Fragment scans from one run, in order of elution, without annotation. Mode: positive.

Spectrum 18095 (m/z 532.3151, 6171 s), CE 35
158.9821 <2>
163.0421 <38>
177.0461 <3>
190.9989 <5>
206.9851 <100>
218.9460 <3>
235.0234 <4>
251.1136 <39>
262.9918 <27>
294.7579 <22>
307.0029 <3>
338.8185 <2>
350.9800 <7>
382.7601 <8>
424.1601 <7>
424.8758 <27>

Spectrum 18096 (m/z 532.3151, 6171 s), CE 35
158.9813 <2>
163.0284 <31>
164.0823 <5>
190.9306 <6>
206.9995 <100>
208.0084 <26>
219.0020 <3>
234.8758 <4>
251.0380 <34>
252.0571 <11>
263.0024 <17>
264.0685 <7>
294.3290 <3>
294.9418 <22>
295.9741 <4>
334.9390 <2>
338.7128 <2>
350.8399 <7>
382.8598 <6>
424.8053 <34>
425.9058 <11>

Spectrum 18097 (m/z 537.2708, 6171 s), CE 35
178.9991 <11>
208.9229 <100>
210.0442 <28>
211.0888 <19>
221.2545 <9>
240.8571 <7>
252.1851 <11>
252.9865 <39>
254.0770 <17>
262.7781 <8>
264.2231 <26>
265.0259 <10>
265.9315 <17>
275.1638 <41>
338.0136 <7>
354.0369 <12>
375.1834 <7>
387.1942 <8>
427.2761 <16>
428.4007 <17>
429.1443 <43>
479.4499 <8>

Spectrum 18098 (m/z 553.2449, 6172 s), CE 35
166.1390 <65>
330.9013 <82>
437.2859 <86>
482.3343 <100>
493.4541 <36>

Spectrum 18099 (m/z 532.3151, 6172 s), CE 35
163.0302 <28>
163.9739 <16>
165.0465 <14>
190.9920 <6>
206.9744 <100>
208.0339 <64>
209.0704 <75>
251.0671 <27>
252.0461 <21>
252.9904 <30>
262.9498 <13>
264.0368 <15>
265.1084 <16>
294.8677 <14>
295.9024 <16>
296.7676 <15>
352.1249 <5>
353.0829 <6>
383.8223 <6>
424.8108 <17>
425.9380 <37>
426.9380 <28>

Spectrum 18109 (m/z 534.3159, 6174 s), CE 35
162.9790 <26>
164.0099 <16>
164.9838 <9>
190.8457 <7>
207.0512 <100>
208.0227 <46>
208.9724 <74>
234.9814 <7>
250.9763 <30>
252.0860 <25>
253.0505 <25>
263.0000 <16>
264.0809 <15>
265.1229 <15>
294.8378 <15>
295.9883 <14>
296.9726 <11>
350.9328 <6>
352.9062 <5>
424.8227 <17>
425.9376 <31>
426.9425 <24>

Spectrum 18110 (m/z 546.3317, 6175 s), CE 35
159.0565 <4>
163.0796 <32>
177.1137 <4>
191.0086 <5>
206.9548 <100>
219.0745 <5>
221.0728 <5>
234.8598 <3>
251.0241 <33>
262.9315 <26>
294.8191 <9>
296.3325 <11>
306.9926 <3>
351.0257 <2>
424.9849 <4>

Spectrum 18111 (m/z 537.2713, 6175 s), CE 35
275.2070 <100>

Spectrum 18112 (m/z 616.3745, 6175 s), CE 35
192.8105 <12>
221.9784 <11>
223.0133 <26>
233.2281 <18>
263.0934 <12>
371.2858 <12>
372.2439 <11>
403.2870 <12>
422.9059 <15>
426.2744 <13>
447.4830 <14>
471.1506 <19>
487.9551 <17>
498.2900 <13>
524.5378 <22>
562.4445 <13>
571.4686 <21>
572.3306 <47>
573.3345 <18>
597.5168 <21>
598.4972 <100>
599.4561 <32>

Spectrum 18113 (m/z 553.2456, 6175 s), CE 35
191.0613 <29>
316.5002 <41>
410.4484 <100>
536.4093 <73>

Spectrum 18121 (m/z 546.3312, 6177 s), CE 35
159.0594 <3>
163.0392 <31>
177.0728 <3>
191.0235 <6>
206.9813 <100>
218.9559 <5>
221.0356 <5>
251.0697 <35>
262.9843 <23>
295.0677 <9>
306.8735 <3>
350.8755 <5>
425.2345 <2>

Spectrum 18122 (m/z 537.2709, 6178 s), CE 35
275.0235 <100>

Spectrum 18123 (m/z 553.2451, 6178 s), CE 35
340.9701 <28>
403.1731 <49>
405.4683 <65>
409.4738 <41>
419.1434 <40>
481.5403 <100>
537.0023 <68>

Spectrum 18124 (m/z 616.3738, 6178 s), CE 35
198.2520 <14>
271.2321 <19>
277.0763 <13>
317.3828 <18>
370.3593 <20>
380.3284 <22>
381.3063 <37>
392.3355 <22>
394.1575 <34>
403.0493 <31>
465.2623 <15>
496.3401 <26>
524.2124 <20>
528.7495 <18>
558.4477 <26>
569.8803 <26>
571.6036 <21>
572.2839 <19>
580.8303 <32>
597.9201 <73>
598.5430 <100>
599.2287 <32>

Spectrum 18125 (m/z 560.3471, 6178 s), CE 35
163.0512 <31>
176.9138 <3>
191.1500 <8>
207.0450 <100>
219.0797 <5>
220.8853 <8>
235.1001 <6>
251.0430 <38>
262.9510 <20>
308.3174 <4>
351.1336 <4>
383.1128 <3>
424.6656 <7>
501.7887 <3>
523.4808 <4>
541.7028 <4>
542.4565 <4>

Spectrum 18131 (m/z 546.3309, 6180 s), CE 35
158.9869 <2>
162.9535 <33>
177.0929 <4>
190.9188 <4>
206.9980 <100>
219.0001 <5>
221.1315 <7>
235.0870 <3>
251.0575 <32>
262.9785 <25>
294.8729 <10>
307.0872 <3>
350.7919 <2>
424.8032 <6>

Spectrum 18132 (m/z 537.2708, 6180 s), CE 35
275.1553 <63>
281.2664 <100>

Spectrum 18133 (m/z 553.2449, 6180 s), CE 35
208.8359 <20>
237.1261 <29>
303.0704 <22>
323.2825 <23>
337.2962 <17>
379.7032 <18>
393.2287 <36>
408.3519 <21>
419.1399 <27>
451.3132 <26>
452.0386 <30>
453.3524 <34>
465.4032 <62>
483.2497 <27>
490.2034 <37>
493.4335 <79>
495.3853 <46>
517.3422 <42>
519.4866 <17>
523.2111 <24>
535.4467 <100>
536.5056 <81>

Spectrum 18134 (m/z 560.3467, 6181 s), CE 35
162.9421 <18>
177.1388 <5>
191.0901 <4>
207.0825 <100>
218.9773 <14>
221.1121 <6>
251.1190 <31>
263.0690 <16>
294.3488 <6>
294.9964 <15>
296.3464 <13>
307.0539 <5>
310.3093 <8>
350.8969 <4>
424.9471 <11>
501.4435 <6>
503.4589 <4>
517.2838 <7>
527.3638 <9>
528.4985 <7>
541.5781 <8>
542.5798 <4>

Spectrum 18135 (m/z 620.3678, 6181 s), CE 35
177.0493 <2>
191.0836 <16>
205.0945 <2>
207.0270 <21>
219.0909 <16>
221.1004 <100>
234.9519 <14>
237.1058 <3>
251.0434 <36>
263.0430 <24>
264.9287 <8>
278.9877 <8>
295.0850 <6>
307.0047 <6>
309.1754 <8>
323.2087 <4>
341.1499 <6>
351.1173 <3>
512.8008 <3>
559.5718 <2>
601.3809 <3>

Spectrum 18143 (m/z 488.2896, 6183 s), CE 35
146.9491 <7>
163.0318 <7>
191.0513 <3>
207.0675 <14>
251.0442 <100>
295.0302 <3>
338.3495 <3>
339.0340 <13>
380.3383 <16>
381.0172 <44>

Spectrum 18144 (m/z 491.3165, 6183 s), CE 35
147.1207 <15>
207.0395 <11>
207.9966 <13>
208.9539 <13>
210.0580 <19>
250.9981 <34>
252.2086 <67>
253.1129 <100>
254.1193 <71>
309.2130 <11>
339.8212 <13>
340.9541 <27>
341.8358 <22>
380.8281 <10>
381.8225 <32>
382.8336 <49>
383.9264 <88>
391.3322 <29>
403.3272 <12>
431.2968 <16>
433.3097 <28>
473.3561 <76>

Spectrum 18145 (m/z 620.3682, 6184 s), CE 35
177.0849 <4>
191.0325 <18>
207.0458 <24>
219.0471 <16>
221.0542 <100>
234.9470 <16>
237.1497 <3>
251.0680 <36>
262.9653 <26>
264.9692 <8>
278.9177 <9>
294.9595 <8>
307.0140 <6>
309.1490 <7>
323.0228 <9>
341.2355 <13>
350.7554 <8>
601.5259 <3>

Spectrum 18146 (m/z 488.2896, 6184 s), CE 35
146.9636 <13>
147.9526 <3>
163.0397 <9>
164.1111 <6>
190.8972 <5>
191.9681 <2>
207.0262 <15>
208.0724 <14>
251.0473 <95>
252.0829 <100>
291.2498 <2>
295.2926 <4>
296.1208 <3>
338.8712 <10>
339.9353 <17>
380.3742 <7>
381.1408 <40>
381.9597 <66>

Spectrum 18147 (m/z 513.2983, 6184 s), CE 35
379.2064 <100>

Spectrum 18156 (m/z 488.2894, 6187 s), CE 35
147.0630 <8>
163.0475 <7>
190.9782 <4>
207.0605 <14>
250.9868 <100>
294.9543 <4>
338.8848 <13>
380.3205 <13>
380.9672 <43>

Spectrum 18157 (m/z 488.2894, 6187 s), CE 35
146.9348 <11>
147.9704 <3>
163.0361 <8>
164.0165 <5>
191.0118 <4>
206.9333 <14>
208.1273 <13>
251.0341 <90>
252.1107 <100>
295.8108 <4>
338.7773 <11>
339.9064 <17>
381.1099 <44>
381.9656 <61>

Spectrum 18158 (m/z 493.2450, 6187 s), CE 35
192.1080 <10>
201.0636 <9>
210.0986 <10>
213.0204 <9>
231.1989 <50>
250.9508 <12>
252.2307 <19>
253.1512 <100>
255.3163 <47>
256.2273 <9>
270.3358 <8>
297.2827 <13>
341.0347 <21>
342.8549 <11>
380.7715 <8>
382.9096 <57>
384.0933 <62>
385.0631 <61>
386.0229 <25>
435.1266 <11>
474.4631 <18>
475.2747 <14>

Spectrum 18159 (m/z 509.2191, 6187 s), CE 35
170.9691 <15>
208.8619 <22>
233.2087 <19>
241.0833 <13>
253.3124 <19>
270.3369 <72>
273.0405 <14>
310.0951 <15>
320.9993 <20>
349.0366 <21>
356.1434 <23>
365.2415 <100>
377.1165 <53>
378.9605 <62>
390.2372 <17>
395.1435 <42>
405.0400 <14>
411.1551 <29>
419.2977 <74>
421.3532 <51>
449.1597 <22>
451.4929 <24>

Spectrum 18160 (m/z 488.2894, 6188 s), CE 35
147.0792 <15>
148.0005 <2>
163.0571 <4>
164.0675 <3>
165.0592 <7>
190.8804 <6>
207.0755 <10>
207.9950 <7>
209.0675 <16>
251.0384 <59>
252.1257 <51>
253.0262 <100>
290.8979 <3>
296.0995 <3>
297.0139 <3>
338.9047 <10>
340.0649 <7>
340.9336 <14>
380.8163 <30>
382.0816 <29>
382.9305 <69>

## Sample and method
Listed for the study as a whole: Petroselinum crispum, blank sample
Instrument: LTQ-FT (Thermo Fisher Scientific)
Sample: cultivar: Paramount; treatment: greenhouse grown; tissue: shoot
Title: LC-MS analysis of parsley
